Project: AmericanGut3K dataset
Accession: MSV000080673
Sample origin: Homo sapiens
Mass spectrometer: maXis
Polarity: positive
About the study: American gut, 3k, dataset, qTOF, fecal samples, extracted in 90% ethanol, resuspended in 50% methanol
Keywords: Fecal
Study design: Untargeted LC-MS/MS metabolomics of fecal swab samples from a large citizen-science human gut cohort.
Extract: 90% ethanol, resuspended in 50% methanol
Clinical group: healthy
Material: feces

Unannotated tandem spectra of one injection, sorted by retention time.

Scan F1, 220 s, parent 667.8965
m/z | 89.0591 | 133.0834 | 166.0876 | 174.0273 | 177.1112 | 193.0495 | 194.0509 | 221.1434 | 232.1243 | 238.0805 | 243.1221 | 243.1573 | 277.1682 | 320.1738 | 341.1442 | 465.3452 | 527.3019 | 570.0828 | 599.7767 | 614.3484 | 618.9484 | 651.3441 | 656.9094 | 657.4167 | 659.3828 | 659.8873 | 660.3821 | 665.4213 | 667.8940
norm. int. | 35 | 51 | 12 | 7 | 26 | 17 | 16 | 23 | 12 | 7 | 12 | 7 | 8 | 9 | 6 | 7 | 12 | 7 | 8 | 8 | 7 | 10 | 21 | 15 | 38 | 25 | 8 | 24 | 100

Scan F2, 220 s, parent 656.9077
m/z | 87.0448 | 88.0472 | 89.0570 | 90.0616 | 117.0856 | 133.0840 | 134.0871 | 144.0743 | 151.0663 | 161.1125 | 166.0888 | 177.1107 | 188.1038 | 201.0708 | 210.1113 | 221.1368 | 232.1269 | 254.1379 | 276.1485 | 296.1862 | 320.1779 | 398.2415 | 421.1428 | 471.2895 | 523.2749 | 534.7632 | 540.9847 | 570.1223 | 626.3488 | 648.3910 | 648.8992 | 655.3469 | 656.9106
norm. int. | 16 | 11 | 77 | 14 | 14 | 84 | 16 | 20 | 11 | 10 | 49 | 100 | 48 | 12 | 27 | 49 | 29 | 20 | 18 | 13 | 20 | 10 | 15 | 15 | 11 | 13 | 12 | 9 | 12 | 19 | 14 | 30 | 27

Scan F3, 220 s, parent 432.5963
m/z | 80.0540 | 89.0580 | 99.0404 | 102.0661 | 103.0354 | 111.0721 | 120.0691 | 124.0783 | 133.0833 | 134.0927 | 146.0906 | 155.0981 | 164.1047 | 168.0995 | 174.0753 | 177.1093 | 188.1028 | 189.0410 | 190.1250 | 195.0276 | 210.1071 | 215.0555 | 234.0878 | 250.8237 | 270.1016 | 277.1514 | 283.1625 | 284.1367 | 285.0985 | 293.2147 | 368.9949 | 371.1165 | 371.2140 | 375.1841 | 426.2044 | 430.3269
norm. int. | 17 | 100 | 12 | 34 | 6 | 14 | 7 | 34 | 96 | 9 | 19 | 50 | 16 | 7 | 8 | 41 | 11 | 6 | 12 | 13 | 6 | 7 | 7 | 10 | 7 | 9 | 7 | 7 | 7 | 9 | 8 | 9 | 7 | 8 | 8 | 7

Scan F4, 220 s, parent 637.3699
m/z | 89.0570 | 90.0614 | 103.0365 | 133.0858 | 134.0855 | 135.1024 | 143.0770 | 144.0738 | 167.0327 | 177.1070 | 188.0975 | 199.1260 | 210.1192 | 221.1414 | 230.1402 | 232.1282 | 243.1521 | 260.0887 | 265.1576 | 269.0194 | 276.1635 | 279.1451 | 287.1773 | 309.1860 | 353.2294 | 397.2520 | 411.2033 | 414.9605 | 416.2334 | 426.7698 | 499.0120 | 574.9951 | 597.6384 | 631.6570 | 635.3821 | 637.3695
norm. int. | 62 | 10 | 19 | 100 | 14 | 9 | 10 | 16 | 9 | 13 | 27 | 10 | 16 | 16 | 10 | 19 | 9 | 10 | 15 | 9 | 10 | 12 | 10 | 13 | 17 | 10 | 12 | 9 | 10 | 9 | 10 | 11 | 14 | 9 | 19 | 9

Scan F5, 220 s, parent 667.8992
m/z | 87.0398 | 89.0583 | 121.0987 | 133.0846 | 144.0752 | 155.1000 | 166.0879 | 177.1111 | 186.1187 | 219.1269 | 221.1410 | 237.0749 | 238.0747 | 281.0901 | 283.1062 | 327.2135 | 372.7661 | 387.0244 | 418.2336 | 430.8766 | 483.2729 | 535.1994 | 608.7700 | 644.1875 | 656.9066 | 657.4158 | 659.3788 | 659.8883 | 665.4291 | 665.9166 | 667.9046
norm. int. | 9 | 30 | 7 | 44 | 16 | 7 | 25 | 16 | 7 | 7 | 13 | 9 | 7 | 7 | 8 | 7 | 8 | 7 | 7 | 7 | 7 | 7 | 7 | 7 | 12 | 11 | 13 | 32 | 40 | 16 | 100

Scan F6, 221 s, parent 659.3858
m/z | 87.0412 | 89.0571 | 107.0555 | 111.0707 | 117.0874 | 133.0842 | 144.0808 | 146.0929 | 159.0855 | 166.0870 | 177.1075 | 188.1013 | 199.1257 | 210.1158 | 221.1532 | 232.1251 | 265.1583 | 276.1536 | 287.1297 | 298.1660 | 308.9828 | 309.1900 | 397.2457 | 424.1378 | 458.3120 | 495.7366 | 611.0419 | 614.3618 | 648.3862 | 648.8858 | 655.8538 | 656.3917 | 656.8018 | 656.9215 | 657.4066 | 659.3842
norm. int. | 15 | 61 | 7 | 6 | 11 | 100 | 6 | 8 | 6 | 8 | 17 | 13 | 9 | 20 | 13 | 17 | 6 | 13 | 6 | 16 | 6 | 7 | 10 | 6 | 8 | 6 | 8 | 6 | 12 | 18 | 6 | 6 | 7 | 13 | 17 | 24

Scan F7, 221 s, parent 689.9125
m/z | 89.0564 | 115.0747 | 117.0889 | 132.0629 | 133.0826 | 144.0734 | 168.1042 | 188.0982 | 193.0810 | 210.1117 | 274.1747 | 320.1787 | 343.1416 | 348.6753 | 351.9482 | 371.9855 | 466.7439 | 480.2614 | 487.0792 | 525.2825 | 565.0377 | 623.0686 | 639.3510 | 656.9236 | 658.5248 | 663.9419 | 678.9238 | 679.4109 | 679.4504 | 681.4229 | 681.9070 | 682.4121 | 687.2768 | 687.3295 | 687.4255 | 689.9114
norm. int. | 44 | 10 | 16 | 10 | 58 | 10 | 11 | 10 | 10 | 10 | 11 | 12 | 14 | 10 | 10 | 12 | 10 | 10 | 11 | 12 | 10 | 10 | 11 | 16 | 10 | 10 | 25 | 35 | 11 | 18 | 16 | 21 | 14 | 10 | 22 | 100

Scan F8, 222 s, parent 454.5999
m/z | 80.0539 | 85.0519 | 87.0418 | 89.0585 | 90.0601 | 102.0666 | 124.0776 | 131.0213 | 133.0832 | 146.0898 | 155.0978 | 166.0898 | 167.0849 | 176.0875 | 176.1205 | 177.0879 | 177.1109 | 188.0977 | 193.1097 | 201.1071 | 210.1236 | 219.1232 | 221.1443 | 232.1318 | 249.0681 | 254.1411 | 291.2404 | 299.1428 | 305.1590 | 413.1860 | 445.9294
norm. int. | 19 | 6 | 5 | 100 | 17 | 38 | 23 | 5 | 83 | 10 | 38 | 15 | 6 | 6 | 5 | 5 | 23 | 13 | 6 | 8 | 6 | 5 | 22 | 8 | 5 | 5 | 6 | 5 | 10 | 6 | 8

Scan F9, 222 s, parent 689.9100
m/z | 89.0567 | 115.0683 | 118.0955 | 130.0640 | 133.0854 | 134.0912 | 144.0721 | 158.9741 | 166.0958 | 177.1081 | 178.1129 | 210.1100 | 221.1382 | 231.0320 | 232.1303 | 240.1166 | 243.1448 | 244.1507 | 276.1603 | 287.1429 | 305.1532 | 317.1072 | 335.0583 | 375.1909 | 406.1947 | 434.1248 | 493.2551 | 502.9746 | 537.2449 | 584.9958 | 681.9126 | 687.4380 | 687.8743 | 687.9261 | 688.3546 | 689.9069
norm. int. | 55 | 13 | 15 | 15 | 39 | 22 | 19 | 17 | 34 | 30 | 29 | 13 | 22 | 14 | 15 | 19 | 19 | 15 | 25 | 13 | 13 | 15 | 14 | 13 | 14 | 14 | 15 | 18 | 16 | 15 | 15 | 19 | 15 | 27 | 19 | 100

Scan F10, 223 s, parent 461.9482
m/z | 80.0533 | 87.0433 | 89.0581 | 90.0597 | 102.0648 | 118.0892 | 122.0644 | 124.0780 | 124.8758 | 131.0701 | 133.0842 | 146.0384 | 146.0938 | 155.0968 | 156.0982 | 164.1055 | 166.0881 | 168.1101 | 169.1072 | 175.1071 | 177.1112 | 188.0991 | 190.1214 | 193.0499 | 199.1244 | 203.1117 | 206.7786 | 210.1174 | 221.1379 | 235.8043 | 258.1559 | 309.1868 | 311.2344 | 372.2539 | 427.0595 | 459.9007
norm. int. | 28 | 11 | 100 | 5 | 31 | 4 | 10 | 30 | 6 | 6 | 96 | 4 | 22 | 49 | 5 | 4 | 20 | 10 | 5 | 4 | 49 | 8 | 5 | 4 | 15 | 5 | 5 | 8 | 9 | 9 | 5 | 8 | 4 | 4 | 5 | 5

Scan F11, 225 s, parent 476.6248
m/z | 80.0535 | 85.0626 | 87.0423 | 89.0576 | 102.0655 | 111.0740 | 117.0979 | 122.0584 | 124.0773 | 131.0680 | 133.0833 | 134.0877 | 142.0922 | 144.0764 | 146.0928 | 152.0604 | 155.0982 | 177.1092 | 178.1162 | 188.1040 | 189.7705 | 199.1248 | 202.1204 | 210.1163 | 221.1377 | 264.1797 | 303.1579 | 342.1920 | 359.0757 | 419.2499 | 425.1258 | 438.7327 | 440.1842 | 441.2731 | 473.9179 | 474.2414
norm. int. | 35 | 6 | 21 | 47 | 28 | 7 | 5 | 4 | 18 | 5 | 100 | 14 | 7 | 15 | 9 | 4 | 34 | 65 | 10 | 8 | 6 | 17 | 7 | 5 | 27 | 5 | 4 | 4 | 4 | 4 | 4 | 4 | 5 | 4 | 4 | 7

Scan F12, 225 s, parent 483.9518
m/z | 80.0545 | 80.0782 | 88.0443 | 89.0575 | 90.0633 | 102.0659 | 112.9909 | 124.0801 | 133.0844 | 144.0748 | 146.0932 | 151.0613 | 155.0989 | 159.1178 | 166.0874 | 168.1067 | 177.1134 | 178.1128 | 188.0330 | 188.0997 | 199.1231 | 204.9570 | 221.1402 | 232.1309 | 235.8020 | 243.1513 | 283.1721 | 314.8984 | 413.1852 | 439.2366 | 478.7204 | 481.9347
norm. int. | 25 | 9 | 10 | 65 | 18 | 58 | 9 | 18 | 100 | 32 | 15 | 10 | 10 | 12 | 47 | 18 | 41 | 14 | 9 | 27 | 33 | 12 | 30 | 25 | 16 | 17 | 10 | 9 | 13 | 8 | 8 | 14

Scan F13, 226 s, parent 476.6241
m/z | 87.0423 | 89.0571 | 102.0651 | 103.0370 | 124.0789 | 125.0796 | 126.0910 | 133.0835 | 146.0891 | 147.0382 | 152.0589 | 154.9931 | 155.0987 | 164.1004 | 166.0889 | 168.1065 | 175.0952 | 177.1117 | 180.0102 | 199.1253 | 206.1785 | 221.1297 | 254.8156 | 256.1042 | 276.1556 | 297.0496 | 317.1744 | 326.1612 | 327.2023 | 353.2179 | 374.2935 | 383.0047 | 388.3918 | 428.1680 | 459.3215 | 461.2564
norm. int. | 10 | 51 | 16 | 9 | 34 | 6 | 9 | 100 | 23 | 8 | 9 | 6 | 32 | 6 | 6 | 6 | 16 | 49 | 6 | 6 | 7 | 8 | 6 | 6 | 6 | 6 | 6 | 6 | 9 | 9 | 6 | 6 | 9 | 6 | 8 | 6

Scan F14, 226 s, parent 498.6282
m/z | 80.0517 | 87.0135 | 89.0579 | 102.0680 | 124.0780 | 131.0676 | 133.0844 | 134.0888 | 144.0746 | 146.0910 | 155.0974 | 159.0139 | 166.0861 | 168.1062 | 177.1110 | 178.1132 | 188.1027 | 197.1122 | 199.1220 | 215.1290 | 219.1207 | 221.1376 | 232.1370 | 233.1414 | 243.1510 | 255.1500 | 265.1709 | 326.1667 | 347.1587 | 370.0872 | 449.8659 | 454.2265 | 480.2795 | 489.9539 | 496.6009 | 496.9355
norm. int. | 37 | 10 | 100 | 15 | 33 | 19 | 81 | 10 | 24 | 15 | 35 | 9 | 16 | 20 | 46 | 10 | 19 | 9 | 20 | 19 | 21 | 21 | 12 | 10 | 9 | 8 | 12 | 10 | 8 | 10 | 9 | 14 | 10 | 12 | 18 | 9

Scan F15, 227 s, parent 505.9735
m/z | 80.0548 | 87.0428 | 89.0579 | 102.0666 | 107.0638 | 124.0788 | 133.0841 | 134.0844 | 138.0308 | 144.0750 | 146.0919 | 155.1003 | 156.0728 | 161.0912 | 166.0891 | 168.1058 | 177.1109 | 188.1022 | 190.1158 | 192.0999 | 199.1260 | 210.1229 | 221.1366 | 232.1303 | 243.0872 | 243.1510 | 254.1107 | 262.9637 | 265.1641 | 286.1721 | 298.1684 | 439.7602 | 485.2870 | 503.3117 | 503.9166
norm. int. | 14 | 18 | 100 | 14 | 4 | 36 | 92 | 5 | 4 | 10 | 23 | 19 | 4 | 5 | 11 | 11 | 91 | 18 | 4 | 7 | 12 | 6 | 20 | 10 | 4 | 18 | 4 | 4 | 7 | 4 | 4 | 4 | 4 | 5 | 6

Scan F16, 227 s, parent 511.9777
m/z | 80.0521 | 87.0387 | 89.0573 | 102.0693 | 111.0723 | 124.0778 | 133.0847 | 134.0889 | 136.0728 | 142.0954 | 144.0718 | 146.0925 | 155.0966 | 166.0893 | 177.1083 | 181.0589 | 188.0984 | 199.1253 | 237.0815 | 250.7981 | 264.8731 | 265.1656 | 268.0015 | 274.0886 | 276.1599 | 313.1727 | 323.8420 | 339.1706 | 342.9691 | 353.2107 | 373.2621 | 394.1346 | 403.1491 | 442.4510 | 479.2902
norm. int. | 12 | 6 | 73 | 16 | 17 | 10 | 100 | 13 | 7 | 10 | 14 | 17 | 17 | 40 | 46 | 6 | 38 | 8 | 8 | 8 | 6 | 29 | 9 | 7 | 7 | 6 | 6 | 7 | 8 | 10 | 6 | 8 | 8 | 7 | 8

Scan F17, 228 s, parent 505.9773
m/z | 80.0544 | 87.0458 | 89.0576 | 90.0592 | 102.0690 | 103.0348 | 117.0894 | 124.0775 | 133.0850 | 146.0938 | 151.0344 | 155.0988 | 159.0968 | 163.0948 | 166.0869 | 168.1055 | 175.0971 | 177.1107 | 192.0962 | 199.1267 | 221.1368 | 243.1546 | 254.1409 | 261.1233 | 265.1617 | 274.1779 | 280.8168 | 320.1870 | 337.1733 | 376.1387 | 418.6689 | 458.0014 | 460.2432 | 503.2736 | 504.2068
norm. int. | 19 | 7 | 57 | 6 | 5 | 3 | 6 | 19 | 100 | 11 | 3 | 31 | 5 | 4 | 5 | 3 | 13 | 51 | 3 | 16 | 25 | 7 | 3 | 3 | 4 | 3 | 4 | 3 | 3 | 3 | 3 | 4 | 3 | 7 | 3

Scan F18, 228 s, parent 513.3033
m/z | 87.0392 | 88.9709 | 89.0576 | 102.0663 | 124.0796 | 133.0837 | 144.0767 | 155.0935 | 156.0763 | 156.0911 | 175.0927 | 177.1095 | 178.1196 | 188.1001 | 199.0994 | 199.1702 | 210.1151 | 215.1220 | 218.8621 | 221.1292 | 222.7982 | 232.1309 | 243.1422 | 254.1490 | 276.1502 | 298.6769 | 357.0788 | 393.2139 | 437.2312 | 491.9739 | 498.9513 | 510.5674 | 511.2628 | 511.6115
norm. int. | 11 | 7 | 63 | 13 | 17 | 100 | 9 | 13 | 6 | 5 | 7 | 24 | 7 | 20 | 6 | 6 | 14 | 10 | 8 | 14 | 6 | 12 | 9 | 8 | 6 | 5 | 6 | 7 | 6 | 5 | 6 | 7 | 5 | 13

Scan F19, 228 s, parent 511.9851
m/z | 87.0428 | 89.0574 | 102.0644 | 109.0994 | 124.0807 | 132.0784 | 133.0829 | 142.9380 | 155.0972 | 164.1046 | 166.0870 | 168.1056 | 175.1013 | 177.1104 | 188.1019 | 190.1260 | 199.1262 | 208.1394 | 210.1133 | 232.1240 | 243.1307 | 254.1485 | 265.1602 | 269.1155 | 321.0429 | 335.2043 | 345.9689 | 371.0517 | 371.2616 | 377.9546 | 386.2386 | 424.1781 | 430.3082 | 460.2850 | 463.2468 | 498.9547
norm. int. | 12 | 100 | 8 | 8 | 8 | 8 | 58 | 9 | 28 | 10 | 12 | 15 | 10 | 64 | 10 | 8 | 15 | 9 | 13 | 12 | 9 | 9 | 10 | 17 | 8 | 8 | 7 | 10 | 7 | 8 | 7 | 7 | 9 | 9 | 12 | 9

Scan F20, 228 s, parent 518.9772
m/z | 80.0535 | 87.0413 | 89.0577 | 102.0670 | 103.0360 | 117.0901 | 124.0795 | 133.0834 | 134.0868 | 144.0740 | 146.0917 | 155.0975 | 166.0873 | 167.0984 | 175.0970 | 177.1113 | 188.1003 | 192.1217 | 193.1096 | 199.1224 | 204.7755 | 205.1042 | 210.1152 | 219.1251 | 221.1419 | 232.1286 | 235.7980 | 237.1263 | 241.1875 | 243.1456 | 251.8006 | 265.1708 | 282.2602 | 338.9089 | 371.2303 | 436.0631
norm. int. | 20 | 28 | 81 | 14 | 9 | 10 | 39 | 100 | 6 | 16 | 19 | 16 | 29 | 6 | 14 | 39 | 21 | 6 | 7 | 13 | 7 | 6 | 14 | 8 | 21 | 6 | 8 | 6 | 6 | 9 | 6 | 6 | 7 | 6 | 6 | 6

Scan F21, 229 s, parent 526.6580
m/z | 80.0522 | 88.0457 | 89.0570 | 97.0644 | 102.0663 | 124.0807 | 133.0842 | 144.0810 | 146.0938 | 155.0950 | 166.0888 | 168.1049 | 169.1117 | 177.1098 | 178.1217 | 187.0190 | 188.1025 | 194.0785 | 203.1332 | 210.1171 | 221.1403 | 265.1660 | 276.1238 | 299.1892 | 305.1688 | 309.1830 | 309.7642 | 342.1965 | 368.1718 | 401.1497 | 443.9568 | 445.2054 | 484.3112 | 519.9855 | 520.9911 | 523.3024
norm. int. | 9 | 10 | 83 | 12 | 24 | 38 | 100 | 16 | 9 | 15 | 52 | 20 | 11 | 59 | 12 | 9 | 20 | 9 | 9 | 9 | 44 | 13 | 9 | 9 | 9 | 9 | 13 | 9 | 10 | 10 | 9 | 9 | 9 | 11 | 10 | 9

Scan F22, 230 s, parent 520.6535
m/z | 80.0513 | 81.0344 | 87.0415 | 89.0574 | 90.0629 | 95.0852 | 98.0662 | 102.0474 | 102.0664 | 111.0703 | 121.0629 | 122.8990 | 124.0791 | 131.0679 | 133.0834 | 144.0776 | 146.0920 | 155.0979 | 168.1029 | 175.0984 | 177.1108 | 188.1060 | 189.0403 | 190.1227 | 199.0928 | 221.1363 | 227.1104 | 265.1586 | 388.1533 | 399.0085 | 405.2734 | 437.2386 | 446.2022 | 503.3127 | 505.1350 | 518.2626
norm. int. | 6 | 5 | 18 | 57 | 7 | 6 | 6 | 5 | 23 | 4 | 4 | 5 | 32 | 4 | 100 | 10 | 28 | 23 | 6 | 7 | 44 | 5 | 9 | 10 | 5 | 30 | 6 | 17 | 5 | 5 | 4 | 6 | 4 | 5 | 6 | 4

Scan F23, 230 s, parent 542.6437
m/z | 80.0538 | 89.0577 | 96.0494 | 102.0664 | 113.0574 | 117.0880 | 124.0778 | 133.0846 | 135.0975 | 146.0941 | 155.0793 | 155.1027 | 160.0463 | 166.0891 | 168.1056 | 175.0967 | 177.1118 | 180.1185 | 188.1011 | 189.1145 | 199.1245 | 210.1144 | 215.0880 | 218.0917 | 221.1317 | 232.1305 | 233.0649 | 254.1411 | 257.1660 | 265.1674 | 278.8864 | 393.2097 | 501.3293 | 525.3159 | 540.6221 | 542.6380
norm. int. | 10 | 91 | 11 | 28 | 13 | 16 | 23 | 100 | 10 | 20 | 10 | 20 | 10 | 23 | 26 | 12 | 65 | 10 | 13 | 14 | 18 | 23 | 10 | 10 | 30 | 13 | 12 | 24 | 10 | 19 | 10 | 10 | 12 | 13 | 18 | 17

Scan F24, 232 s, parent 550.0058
m/z | 80.0526 | 87.0442 | 89.0573 | 102.0665 | 103.0368 | 111.0717 | 118.0766 | 124.0774 | 133.0835 | 135.1031 | 144.0699 | 155.0994 | 159.9809 | 166.0829 | 168.0992 | 175.0950 | 177.1127 | 199.1244 | 221.0201 | 221.1372 | 233.7841 | 254.1457 | 265.1696 | 276.1601 | 287.1793 | 309.1809 | 350.2259 | 454.5174 | 509.2755 | 539.2398 | 540.7443 | 542.6550 | 547.2195 | 547.2809 | 547.6194 | 550.0097
norm. int. | 21 | 11 | 100 | 14 | 8 | 7 | 7 | 14 | 67 | 10 | 7 | 35 | 7 | 6 | 9 | 9 | 44 | 21 | 6 | 15 | 7 | 8 | 12 | 6 | 13 | 6 | 7 | 8 | 7 | 8 | 8 | 6 | 7 | 7 | 8 | 6

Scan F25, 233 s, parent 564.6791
m/z | 80.0525 | 89.0580 | 115.9579 | 124.0803 | 133.0843 | 144.0715 | 146.0927 | 155.0990 | 166.0855 | 175.0939 | 176.1008 | 177.1121 | 188.0991 | 195.1205 | 199.1213 | 200.1296 | 221.1385 | 222.1453 | 232.1292 | 243.1499 | 265.1653 | 270.8426 | 275.0660 | 279.8250 | 283.1721 | 305.1391 | 317.7158 | 322.1871 | 353.2196 | 370.2773 | 430.7496 | 445.1313 | 488.0538 | 497.7933 | 522.4782 | 561.2783
norm. int. | 25 | 100 | 12 | 29 | 80 | 21 | 35 | 40 | 18 | 17 | 8 | 75 | 15 | 9 | 17 | 9 | 18 | 9 | 8 | 32 | 16 | 9 | 8 | 12 | 10 | 8 | 11 | 11 | 12 | 8 | 8 | 8 | 8 | 8 | 9 | 8

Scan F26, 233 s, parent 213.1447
m/z | 83.0842 | 131.9312 | 143.0851 | 152.0445 | 178.9989 | 182.0482 | 213.1450
norm. int. | 9 | 27 | 7 | 11 | 11 | 10 | 100

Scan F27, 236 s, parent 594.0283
m/z | 80.0515 | 87.0417 | 89.0566 | 102.0679 | 113.0584 | 117.0878 | 133.0843 | 142.0918 | 155.0984 | 168.1039 | 177.1108 | 199.1257 | 210.1239 | 221.1415 | 233.1264 | 243.1465 | 254.1394 | 261.8378 | 276.1569 | 285.8412 | 294.8436 | 298.1775 | 345.1817 | 349.1736 | 382.7330 | 399.1943 | 448.0762 | 466.2337 | 470.2400 | 470.2677 | 483.2883 | 557.1437 | 584.7549 | 591.1865 | 591.3058 | 592.3176
norm. int. | 8 | 12 | 48 | 15 | 12 | 9 | 100 | 11 | 19 | 24 | 63 | 40 | 12 | 31 | 11 | 13 | 14 | 10 | 17 | 12 | 9 | 10 | 26 | 10 | 10 | 10 | 10 | 10 | 10 | 10 | 12 | 9 | 9 | 11 | 16 | 15

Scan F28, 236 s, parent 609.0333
m/z | 87.0420 | 89.0599 | 102.0458 | 102.0660 | 124.0791 | 132.0744 | 133.0851 | 134.0872 | 144.0765 | 146.0927 | 147.0376 | 151.0996 | 166.0844 | 168.1119 | 177.1092 | 180.0949 | 190.1151 | 199.1234 | 200.0930 | 201.1089 | 217.1014 | 221.1429 | 234.1534 | 239.1089 | 243.1493 | 284.1219 | 319.1651 | 322.1272 | 327.8748 | 379.1764 | 399.2059 | 481.2737 | 488.1588 | 568.4745 | 587.0052 | 607.3235
norm. int. | 37 | 51 | 13 | 24 | 38 | 11 | 100 | 14 | 26 | 9 | 11 | 10 | 10 | 17 | 37 | 11 | 14 | 45 | 18 | 12 | 13 | 19 | 12 | 11 | 60 | 10 | 34 | 12 | 13 | 16 | 12 | 12 | 13 | 10 | 10 | 12

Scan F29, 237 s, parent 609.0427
m/z | 87.0416 | 89.0576 | 102.0651 | 113.0562 | 133.0835 | 137.0589 | 144.0794 | 146.0920 | 150.0858 | 155.0968 | 164.0921 | 166.0850 | 177.1123 | 199.1238 | 202.0712 | 204.1422 | 210.1105 | 221.1374 | 222.1423 | 253.1163 | 285.1622 | 285.8243 | 309.1914 | 318.1753 | 319.1631 | 320.1774 | 324.1999 | 341.1326 | 371.2142 | 416.9829 | 464.7849 | 502.2061 | 546.0361 | 581.7157 | 584.0037 | 606.3280
norm. int. | 12 | 100 | 12 | 11 | 72 | 12 | 28 | 16 | 10 | 39 | 11 | 17 | 54 | 31 | 12 | 11 | 17 | 71 | 10 | 12 | 13 | 13 | 22 | 12 | 63 | 11 | 11 | 12 | 11 | 10 | 11 | 11 | 15 | 12 | 11 | 25

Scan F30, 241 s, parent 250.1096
m/z | 124.9994 | 135.0400 | 136.9694 | 143.9969 | 148.0797 | 152.0971 | 175.1494 | 182.0466 | 185.9295 | 205.0741 | 214.1007 | 215.1535 | 216.0770 | 233.0796 | 245.0371 | 250.1092
norm. int. | 8 | 8 | 6 | 11 | 8 | 12 | 8 | 14 | 7 | 7 | 8 | 8 | 8 | 7 | 7 | 100

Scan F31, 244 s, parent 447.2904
m/z | 81.0686 | 91.0487 | 121.0505 | 126.0939 | 128.0674 | 133.0857 | 140.1037 | 161.1277 | 178.1203 | 185.1346 | 191.0724 | 194.0542 | 232.1786 | 237.0732 | 237.1638 | 244.1900 | 245.1478 | 266.1713 | 272.0295 | 306.2304 | 321.1352 | 325.1008 | 335.1801 | 335.6946 | 375.2585 | 388.7763 | 393.2819 | 395.2833 | 413.6917 | 428.3168 | 429.1189 | 429.3242 | 430.3270 | 431.3277 | 445.2742 | 447.2921
norm. int. | 2 | 3 | 4 | 3 | 6 | 3 | 2 | 3 | 3 | 2 | 2 | 3 | 2 | 6 | 2 | 2 | 4 | 2 | 3 | 3 | 2 | 2 | 3 | 3 | 3 | 3 | 3 | 2 | 3 | 20 | 2 | 9 | 10 | 6 | 4 | 100

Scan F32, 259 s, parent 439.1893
m/z | 129.0712 | 129.1021 | 134.0639 | 140.0508 | 160.9725 | 163.0322 | 173.0784 | 189.1280 | 199.1333 | 211.1367 | 218.9464 | 245.1661 | 263.1436 | 264.2406 | 275.1686 | 276.1652 | 283.0689 | 290.0853 | 302.9950 | 326.0097 | 326.2227 | 342.2302 | 345.2322 | 378.8739 | 379.1415 | 379.1719 | 381.1639 | 384.2983 | 388.2100 | 392.9898 | 395.9757 | 396.9243 | 399.0150 | 419.2324 | 420.1913 | 432.7250
norm. int. | 56 | 93 | 60 | 69 | 51 | 71 | 51 | 56 | 49 | 60 | 100 | 73 | 51 | 58 | 51 | 49 | 78 | 67 | 53 | 60 | 53 | 53 | 51 | 53 | 51 | 100 | 49 | 67 | 53 | 58 | 53 | 60 | 58 | 49 | 51 | 51

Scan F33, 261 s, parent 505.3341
m/z | 80.0527 | 91.0544 | 116.0681 | 135.1171 | 147.0602 | 149.1369 | 161.1291 | 172.9355 | 179.0726 | 193.1613 | 232.1253 | 254.0825 | 254.9881 | 283.1676 | 285.1351 | 297.1714 | 302.1273 | 307.1234 | 323.1687 | 396.9355 | 400.7048 | 411.0864 | 417.1594 | 428.3324 | 437.2646 | 458.9833 | 465.1763 | 466.8054 | 481.2536 | 485.7538 | 498.3228 | 502.2008 | 502.3372 | 503.3198 | 503.3560 | 505.3319
norm. int. | 4 | 5 | 4 | 4 | 5 | 7 | 4 | 4 | 4 | 4 | 5 | 4 | 4 | 4 | 5 | 5 | 6 | 5 | 10 | 4 | 4 | 5 | 4 | 6 | 4 | 4 | 5 | 4 | 4 | 5 | 4 | 6 | 5 | 7 | 7 | 100

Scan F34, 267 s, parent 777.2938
m/z | 89.0619 | 95.0826 | 144.0531 | 145.0252 | 150.1318 | 151.0072 | 151.1098 | 161.0939 | 211.9442 | 215.0286 | 260.0576 | 311.1153 | 327.1712 | 337.0471 | 344.1562 | 385.0899 | 415.6686 | 430.1178 | 430.3267 | 445.2354 | 467.2196 | 471.3800 | 491.5029 | 538.2479 | 540.2599 | 555.9939 | 583.5311 | 590.1807 | 720.8691 | 749.9360 | 767.4348 | 768.5336 | 773.3585 | 774.3227 | 774.4003 | 777.2881
norm. int. | 6 | 9 | 7 | 13 | 9 | 15 | 7 | 8 | 10 | 10 | 6 | 6 | 7 | 6 | 7 | 15 | 7 | 12 | 6 | 7 | 9 | 7 | 9 | 9 | 8 | 8 | 8 | 7 | 7 | 9 | 8 | 6 | 6 | 6 | 9 | 100

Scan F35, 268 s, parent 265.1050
m/z | 109.1039 | 136.9264 | 173.0107 | 189.1034 | 193.0837 | 205.9316 | 212.9095 | 214.0714 | 219.0436 | 243.0506 | 244.1426 | 248.0564 | 253.1453 | 265.1040
norm. int. | 7 | 4 | 8 | 8 | 4 | 6 | 4 | 7 | 6 | 3 | 6 | 4 | 13 | 100

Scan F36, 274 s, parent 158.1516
m/z | 84.0812 | 124.9986 | 140.0379 | 146.9603 | 158.1513
norm. int. | 9 | 13 | 7 | 5 | 100

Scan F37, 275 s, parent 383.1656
m/z | 83.0091 | 85.0258 | 102.0235 | 121.0609 | 121.1001 | 141.0882 | 147.0744 | 151.0345 | 164.1476 | 185.0252 | 195.1162 | 213.9819 | 225.1240 | 263.1297 | 268.1632 | 277.1877 | 285.1604 | 291.1251 | 295.1964 | 301.1663 | 312.9751 | 317.1162 | 319.7946 | 321.1661 | 323.1447 | 323.1966 | 349.1659 | 351.3510 | 358.8194 | 363.2397 | 366.3147 | 373.2244 | 381.1855 | 381.2283 | 381.2652 | 383.1638
norm. int. | 4 | 5 | 7 | 4 | 14 | 6 | 5 | 4 | 4 | 5 | 4 | 7 | 3 | 5 | 4 | 4 | 4 | 4 | 4 | 4 | 5 | 3 | 4 | 6 | 20 | 5 | 4 | 5 | 4 | 5 | 8 | 4 | 19 | 8 | 7 | 100

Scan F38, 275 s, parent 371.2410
m/z | 86.0045 | 86.0571 | 122.0711 | 129.0478 | 133.0963 | 135.1183 | 149.0925 | 175.1077 | 178.9186 | 225.0649 | 237.1465 | 247.9301 | 249.0666 | 249.1381 | 255.9774 | 258.9681 | 285.1373 | 285.9440 | 291.1595 | 291.9469 | 297.9921 | 307.1694 | 308.0624 | 310.1861 | 313.1149 | 313.9486 | 319.0849 | 336.2502 | 337.2254 | 343.2832 | 353.2237 | 355.0727 | 355.6685 | 358.0244 | 369.2261 | 371.2421
norm. int. | 8 | 7 | 7 | 7 | 9 | 8 | 8 | 9 | 9 | 10 | 29 | 10 | 9 | 11 | 9 | 9 | 7 | 8 | 7 | 11 | 8 | 7 | 7 | 8 | 7 | 12 | 12 | 9 | 11 | 10 | 8 | 7 | 9 | 12 | 7 | 100

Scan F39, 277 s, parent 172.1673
m/z | 116.9607 | 130.9687 | 131.9197 | 147.9480 | 152.9335 | 153.0362 | 172.1676
norm. int. | 4 | 5 | 9 | 13 | 5 | 11 | 100

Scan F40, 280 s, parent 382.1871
m/z | 87.0436 | 93.0642 | 95.0487 | 121.0988 | 138.0984 | 161.1272 | 179.1416 | 193.9490 | 195.1240 | 197.1526 | 198.1129 | 201.1281 | 217.0922 | 223.1128 | 228.1495 | 231.1733 | 239.0665 | 240.2305 | 261.1351 | 262.1625 | 263.1150 | 279.0999 | 288.2281 | 308.1660 | 321.1188 | 321.1712 | 323.1434 | 361.1476 | 362.0125 | 362.9414 | 363.2864 | 369.2614
norm. int. | 30 | 64 | 31 | 58 | 20 | 36 | 26 | 23 | 26 | 23 | 27 | 24 | 40 | 36 | 34 | 35 | 35 | 67 | 26 | 27 | 19 | 29 | 26 | 30 | 24 | 100 | 29 | 28 | 19 | 26 | 27 | 23
